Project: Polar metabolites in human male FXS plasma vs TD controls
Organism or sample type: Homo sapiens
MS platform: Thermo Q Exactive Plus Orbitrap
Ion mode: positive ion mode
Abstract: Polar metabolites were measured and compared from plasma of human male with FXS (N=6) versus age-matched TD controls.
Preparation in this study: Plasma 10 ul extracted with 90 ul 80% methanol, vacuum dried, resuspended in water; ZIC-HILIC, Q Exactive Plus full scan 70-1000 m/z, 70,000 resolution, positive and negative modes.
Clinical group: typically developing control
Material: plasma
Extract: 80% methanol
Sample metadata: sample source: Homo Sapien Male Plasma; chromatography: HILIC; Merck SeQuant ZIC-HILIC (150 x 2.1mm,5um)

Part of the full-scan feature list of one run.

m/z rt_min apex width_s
183.160 7.77 9.7e4 13
158.129 7.79 4.1e5 41
119.118 7.79 1.6e5 50
156.087 7.79 1.4e5 9
119.084 7.79 1.2e5 75
266.171 7.79 1.2e5 13
216.066 7.79 1.0e5 6
199.056 7.79 1.0e5 11
170.081 7.79 9.4e4 34
206.129 7.79 8.6e4 24
147.149 7.79 7.2e4 19
124.079 7.81 3.3e5 9
194.032 7.81 2.9e5 13
110.068 7.81 2.6e5 11
142.097 7.81 2.6e5 48
110.075 7.81 1.8e5 9
231.145 7.81 1.8e5 13
193.154 7.81 1.6e5 48
118.134 7.81 1.5e5 37
110.066 7.81 1.3e5 11
219.079 7.81 1.3e5 7
367.163 7.81 1.3e5 11
184.097 7.81 1.2e5 10
234.054 7.81 1.2e5 14
159.091 7.81 1.0e5 21
154.134 7.84 4.7e5 73
151.086 7.84 3.2e5 53
198.087 7.84 3.2e5 11
82.053 7.84 3.1e5 20
200.040 7.84 2.8e5 10
166.086 7.84 2.8e5 18
192.113 7.84 2.7e5 61
202.107 7.84 2.6e5 10
267.154 7.84 2.4e5 14
195.122 7.84 1.8e5 73
158.030 7.84 1.3e5 13
116.072 7.84 1.0e5 9
189.160 7.84 9.3e4 24
81.045 7.86 5.0e5 20
212.103 7.86 2.8e5 10
